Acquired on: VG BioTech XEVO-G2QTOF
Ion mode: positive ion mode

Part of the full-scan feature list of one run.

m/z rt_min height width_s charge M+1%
492.244 3.33 1.7e2 16 - -
209.116 3.35 5.4e2 12 - -
191.164 3.35 3.6e2 5 - -
153.129 3.35 3.2e2 11 - -
155.140 3.35 3.1e2 10 - -
438.192 3.35 2.8e2 13 - -
178.086 3.35 2.8e2 5 - -
1219.285 3.35 2.1e2 10 - -
249.109 3.35 1.5e2 14 - -
127.111 3.36 6.7e2 4 - -
137.059 3.36 4.9e2 4 - -
167.106 3.36 3.1e2 9 - -
656.270 3.36 2.3e2 13 - -
127.075 3.36 1.8e2 38 - -
186.959 3.36 1.4e2 18 - -
259.085 3.37 2.0e2 8 - -
135.115 3.37 1.9e2 4 - -
133.102 3.39 7.6e2 12 - -
627.285 3.39 6.9e2 5 - -
147.115 3.39 4.5e2 19 - -
355.111 3.39 4.0e2 7 - -
109.101 3.39 3.4e2 12 - -
167.070 3.39 2.4e2 9 - -
333.196 3.39 1.6e2 9 - -
371.210 3.41 4.0e2 10 - -
125.095 3.41 3.1e2 10 - -
171.992 3.41 2.2e2 7 - -
643.307 3.41 1.9e2 12 - -
119.084 3.47 6.7e2 9 - -
151.076 3.47 5.8e2 8 - -
151.147 3.47 5.4e2 4 - -
165.092 3.47 4.2e2 8 - -
509.192 3.47 3.4e2 4 - -
431.229 3.47 2.5e2 10 - -
107.086 3.47 2.5e2 9 - -
622.258 3.47 1.6e2 7 - -
168.063 3.47 1.4e2 8 - -
141.958 3.47 1.4e2 16 - -
95.085 3.49 7.7e2 5 - -
119.087 3.49 7.3e2 8 - -
389.209 3.49 7.1e2 4 - -
374.216 3.49 6.5e2 4 - -
329.108 3.49 4.9e2 9 - -
201.164 3.49 4.1e2 8 - -
121.100 3.49 4.0e2 8 - -
107.084 3.49 2.0e2 15 - -
137.095 3.51 4.9e2 11 - -
499.200 3.51 4.5e2 5 - -
757.210 3.51 2.2e2 9 - -
753.332 3.51 2.2e2 5 - -
169.087 3.52 3.8e2 4 - -
640.289 3.52 3.2e2 8 - -
179.104 3.52 2.7e2 5 - -
404.223 3.52 2.5e2 5 - -
312.124 3.52 2.3e2 10 - -
153.127 3.52 1.6e2 16 - -
169.977 3.52 1.4e2 6 - -
750.320 3.54 6.5e2 9 - -
173.132 3.54 5.7e2 13 - -
549.266 3.54 2.4e2 13 - -
145.100 3.54 1.4e2 19 - -
193.123 3.54 1.4e2 10 - -
240.159 3.57 7.7e2 16 - -
492.195 3.57 4.3e2 10 - -
624.263 3.57 3.7e2 6 - -
436.101 3.57 2.5e2 7 - -
629.309 3.57 2.2e2 8 - -
167.103 3.57 2.2e2 13 - -
227.129 3.57 1.8e2 9 - -
589.200 3.57 1.7e2 7 - -
400.214 3.59 2.5e2 8 - -
335.167 3.59 2.4e2 8 - -
477.187 3.61 5.6e2 8 - -
419.168 3.61 4.8e2 8 - -
641.286 3.61 2.6e2 11 - -
233.154 3.61 2.2e2 10 - -
641.272 3.61 1.6e2 5 - -
463.150 3.61 1.6e2 11 - -
477.204 3.63 4.4e2 9 - -
133.098 3.63 3.7e2 5 - -
130.966 3.63 3.2e2 17 - -
213.113 3.63 2.0e2 6 - -
399.237 3.63 1.7e2 5 - -
388.196 3.63 1.7e2 7 - -
255.195 3.63 1.6e2 9 - -
211.172 3.63 1.4e2 19 - -
520.178 3.64 6.3e2 11 - -
622.271 3.64 5.4e2 8 - -
167.069 3.64 4.5e2 3 - -
610.307 3.64 3.8e2 3 - -
508.194 3.64 2.2e2 8 - -
387.195 3.64 2.1e2 6 - -
772.348 3.65 7.5e2 5 - -
339.103 3.65 5.2e2 8 - -
773.365 3.65 3.3e2 2 - -
158.000 3.65 2.9e2 8 - -
507.201 3.65 2.7e2 8 - -
483.227 3.65 2.1e2 16 - -
143.107 3.65 1.7e2 6 - -
706.274 3.66 7.3e2 4 - -
